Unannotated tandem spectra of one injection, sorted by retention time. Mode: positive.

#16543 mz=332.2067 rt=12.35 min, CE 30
90.9108(999) | 227.0308(860) | 264.8395(976) | 319.7788(834)

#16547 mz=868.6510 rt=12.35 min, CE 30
184.0744(999) | 274.9266(384) | 365.0779(403) | 576.1747(387)

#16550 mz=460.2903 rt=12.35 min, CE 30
62.7530(716) | 67.0213(780) | 91.0536(774) | 137.5063(775) | 175.2370(727) | 204.1506(999)

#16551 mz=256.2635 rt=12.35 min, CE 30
59.9410(155) | 65.8948(151) | 78.9013(177) | 89.0604(150) | 122.8417(202) | 256.2632(999)

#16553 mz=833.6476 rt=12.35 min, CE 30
184.0731(999) | 185.0776(54) | 819.3585(41) | 831.8330(40)

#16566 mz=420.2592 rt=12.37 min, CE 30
51.7211(868) | 64.8781(882) | 65.1892(923) | 67.3413(951) | 120.6705(837) | 169.3997(999) | 267.0927(990) | 356.7913(987)

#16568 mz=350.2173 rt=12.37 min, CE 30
56.0592(946) | 59.7803(928) | 92.3872(995) | 99.2727(999)

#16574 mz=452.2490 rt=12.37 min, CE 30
50.5360(999) | 53.4009(736) | 54.9111(673) | 63.7159(743) | 89.0594(875) | 100.5746(770)

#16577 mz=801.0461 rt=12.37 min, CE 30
86.0964(82) | 184.0730(999) | 185.0769(247) | 186.0784(114) | 490.3306(106) | 504.3456(223) | 505.3511(41)

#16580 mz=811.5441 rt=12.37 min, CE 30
184.0732(999) | 185.0764(100)

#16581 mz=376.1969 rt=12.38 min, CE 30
64.1213(943) | 162.7803(999)

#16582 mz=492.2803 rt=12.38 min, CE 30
62.6298(832) | 69.4128(999) | 84.6536(880) | 116.2272(887) | 125.7103(901) | 130.5363(845) | 267.7858(958)

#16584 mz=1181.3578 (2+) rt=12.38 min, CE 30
168.2900(74) | 226.5506(70) | 241.4297(62) | 338.2866(69) | 515.8481(88) | 589.5211(236) | 590.5241(141) | 611.4990(476) | 612.5038(422) | 613.5222(82) | 688.5483(71) | 735.4969(420) | 736.4966(260) | 794.5676(999) | 795.5676(664) | 796.5671(96) | 1164.7168(89) | 1286.3376(73) | 1568.1595(83) | 1903.6807(77) | 2346.1687(83)

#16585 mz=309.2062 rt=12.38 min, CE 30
52.6145(860) | 94.6920(999) | 115.0255(803) | 306.7098(842)

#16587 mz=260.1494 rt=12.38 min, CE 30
54.0577(844) | 62.7488(902) | 121.9760(999) | 128.3935(965)

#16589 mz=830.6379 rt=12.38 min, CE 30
184.0732(999) | 772.5839(80)

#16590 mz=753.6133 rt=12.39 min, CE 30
184.0731(999)

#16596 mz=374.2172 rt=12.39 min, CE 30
54.5972(999) | 77.5239(905) | 98.7896(984) | 103.4056(843) | 267.3434(856)

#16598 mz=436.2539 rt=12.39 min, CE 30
53.9025(698) | 57.1351(808) | 65.1023(842) | 72.6997(942) | 406.2375(999)

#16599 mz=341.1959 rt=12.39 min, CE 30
80.8626(925) | 97.4331(962) | 185.6515(867) | 205.9703(950) | 227.9294(846) | 254.7378(999) | 280.5475(895)

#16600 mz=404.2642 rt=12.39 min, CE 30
88.1117(999) | 95.1135(889) | 110.8896(916) | 133.9952(996) | 355.8848(901)

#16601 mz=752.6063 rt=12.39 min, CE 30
184.0732(999)

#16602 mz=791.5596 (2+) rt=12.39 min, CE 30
184.0733(211) | 357.5143(190) | 458.3922(201) | 490.3289(784) | 491.3365(163) | 504.3450(999) | 546.7249(158) | 589.5200(248) | 657.4490(204) | 810.5338(260) | 994.2378(177) | 1229.0598(152)

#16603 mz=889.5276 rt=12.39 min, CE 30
184.0733(999) | 300.0143(155) | 301.0132(111) | 490.3345(52) | 504.3480(102) | 772.5870(111)

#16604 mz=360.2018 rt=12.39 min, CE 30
67.8928(956) | 235.2310(999)

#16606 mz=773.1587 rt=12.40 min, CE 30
184.0733(999) | 185.0765(43)

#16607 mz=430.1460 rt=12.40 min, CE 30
53.9410(735) | 117.2204(680) | 147.5613(999) | 226.8789(802) | 231.4731(676)

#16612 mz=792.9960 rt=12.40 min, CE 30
86.0961(999) | 177.0406(523) | 184.0728(464) | 202.1046(541) | 267.1231(489) | 330.9199(442) | 504.3443(890) | 605.3501(543) | 607.5911(507)

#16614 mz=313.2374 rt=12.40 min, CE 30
61.8512(893) | 62.8336(926) | 71.8050(999) | 236.5613(949)

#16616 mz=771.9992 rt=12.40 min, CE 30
184.0734(999)

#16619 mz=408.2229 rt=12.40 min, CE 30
65.8250(996) | 95.9812(879) | 108.0232(999) | 117.7136(929) | 127.7701(938)

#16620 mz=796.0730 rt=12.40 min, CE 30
86.0963(197) | 146.9816(999) | 147.9852(60) | 184.0733(212) | 589.5234(41) | 590.5223(288) | 591.5281(50) | 611.5027(98) | 612.5040(615) | 613.5057(117) | 736.4960(314) | 737.4992(74)

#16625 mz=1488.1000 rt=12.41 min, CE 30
184.0732(999) | 772.5861(117)

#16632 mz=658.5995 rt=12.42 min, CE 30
89.0597(825) | 102.9618(428) | 133.0859(999) | 143.1520(382) | 284.8075(449) | 310.1441(437) | 628.1855(436) | 643.2320(445)

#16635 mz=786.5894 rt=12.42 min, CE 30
113.0596(150) | 184.0729(999) | 185.0764(264) | 186.0779(77)

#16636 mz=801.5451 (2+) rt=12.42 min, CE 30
184.0731(999) | 185.0766(274) | 186.0765(139) | 490.3271(163) | 504.3461(181)

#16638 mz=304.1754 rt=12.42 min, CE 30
66.0370(826) | 76.6971(843) | 139.2017(904) | 140.1945(830) | 242.1292(999) | 253.5976(882)

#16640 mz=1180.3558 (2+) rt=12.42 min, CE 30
306.8282(59) | 333.4562(54) | 470.8501(56) | 589.5223(158) | 590.5156(104) | 611.5026(465) | 612.5063(121) | 675.4423(61) | 704.5918(56) | 735.4935(531) | 736.4998(123) | 794.5667(999) | 795.5714(301) | 1192.3254(72) | 1566.1743(68)

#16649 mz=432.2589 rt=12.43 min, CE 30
88.1123(999) | 113.0857(869) | 159.0652(900) | 174.9387(958) | 178.0471(882)

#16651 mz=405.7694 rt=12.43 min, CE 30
68.9593(595) | 69.0697(866) | 83.0855(964) | 97.1011(999) | 222.9003(574)

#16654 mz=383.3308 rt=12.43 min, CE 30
51.6815(202) | 55.8231(207) | 77.2202(232) | 134.8591(213) | 276.6832(210) | 383.3295(999)

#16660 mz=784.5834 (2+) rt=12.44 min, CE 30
184.0732(999)

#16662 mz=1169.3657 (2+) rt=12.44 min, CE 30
184.0732(999) | 185.0771(42) | 490.3302(70) | 504.3441(128) | 589.5190(75) | 590.5221(43) | 611.5021(203) | 612.4998(56) | 735.4919(146) | 736.4977(63) | 772.5868(152) | 773.5902(55) | 794.5690(279) | 795.5676(126)

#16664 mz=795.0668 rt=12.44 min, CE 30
86.0963(204) | 146.9817(999) | 589.5185(237) | 590.5224(104) | 611.5005(523) | 612.5040(226) | 735.4931(275) | 736.4964(148)

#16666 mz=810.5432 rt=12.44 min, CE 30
86.0963(42) | 184.0732(999)

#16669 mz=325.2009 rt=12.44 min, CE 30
54.5457(931) | 65.0389(999) | 97.4264(883) | 218.9783(903)

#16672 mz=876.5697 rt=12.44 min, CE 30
108.0894(165) | 146.9819(984) | 246.1620(218) | 395.1382(208) | 589.5201(438) | 611.5042(848) | 735.4931(825) | 736.5103(191) | 761.5031(186) | 794.5642(999)

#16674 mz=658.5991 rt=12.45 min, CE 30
89.0596(999) | 424.8600(625) | 463.1219(572) | 526.7023(751)

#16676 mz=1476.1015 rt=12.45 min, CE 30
184.0733(999) | 184.7767(120) | 198.9746(123) | 422.6577(135) | 459.1276(138) | 834.7229(153)

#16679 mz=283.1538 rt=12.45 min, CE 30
50.0719(999) | 59.0230(905) | 63.9922(926) | 86.1351(899)

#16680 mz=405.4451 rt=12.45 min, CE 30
57.0698(607) | 83.0852(514) | 97.1009(999) | 111.1170(591) | 136.0410(413) | 321.2096(869)

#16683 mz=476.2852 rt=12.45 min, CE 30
67.2339(840) | 68.8088(767) | 447.2086(999)

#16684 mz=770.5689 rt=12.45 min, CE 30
184.0734(999) | 356.8262(60) | 475.8718(59) | 601.5186(97)

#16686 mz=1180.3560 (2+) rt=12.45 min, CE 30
184.0739(374) | 189.3920(155) | 209.9207(144) | 216.7024(139) | 253.0489(151) | 295.9023(131) | 589.5174(187) | 611.5036(838) | 612.5062(528) | 634.4277(137) | 735.4954(637) | 736.4969(397) | 794.5647(999) | 795.5743(896) | 796.5775(306) | 1175.1007(134) | 1343.8737(187)

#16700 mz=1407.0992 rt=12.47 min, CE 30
146.9814(794) | 213.9241(687) | 248.2971(706) | 342.2242(999) | 618.6741(744) | 759.8602(812)

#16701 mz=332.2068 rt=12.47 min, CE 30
66.9443(907) | 124.1346(861) | 254.1915(999) | 256.2507(910)

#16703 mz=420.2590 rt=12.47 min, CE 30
52.7144(968) | 54.3769(962) | 64.8460(822) | 73.3249(916) | 133.6412(853) | 144.9710(999) | 160.8974(939) | 347.4508(998)

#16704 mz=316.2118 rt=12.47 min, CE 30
53.0254(843) | 111.0433(999) | 122.0232(894) | 316.2093(981)

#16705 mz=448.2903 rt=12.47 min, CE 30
88.1119(999) | 132.4587(486) | 400.0257(577)

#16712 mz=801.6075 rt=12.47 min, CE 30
86.0967(79) | 184.0733(999) | 185.0766(290) | 186.0770(158) | 490.3293(58) | 504.3427(78)

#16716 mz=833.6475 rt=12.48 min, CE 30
146.9820(390) | 157.8402(134) | 184.0733(999) | 185.0776(167) | 283.8021(93) | 650.5170(350) | 774.5115(114)

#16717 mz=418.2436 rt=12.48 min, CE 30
51.9222(824) | 127.8422(999) | 129.2165(882) | 136.2451(906)

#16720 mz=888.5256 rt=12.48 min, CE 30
184.0733(333) | 273.9027(277) | 300.0130(999) | 302.7390(211) | 490.3331(305) | 504.3467(375)

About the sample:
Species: Caenorhabditis elegans
Acquired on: Thermo Orbitrap ID-X Tribrid
Sample: medium: NGM plates with OP50, 51 mM NaCl; genotype: osm-8(dr170) ptr-23(dr180) double mutant; method: positive mode lipidomics, C18; material: whole worms (day 1 adults); time: day 1 adult; chromatography: Reversed phase; Thermo Accucore Vanquish C18+ UHPLC (100 x 2.1mm, 1.5um)
Title: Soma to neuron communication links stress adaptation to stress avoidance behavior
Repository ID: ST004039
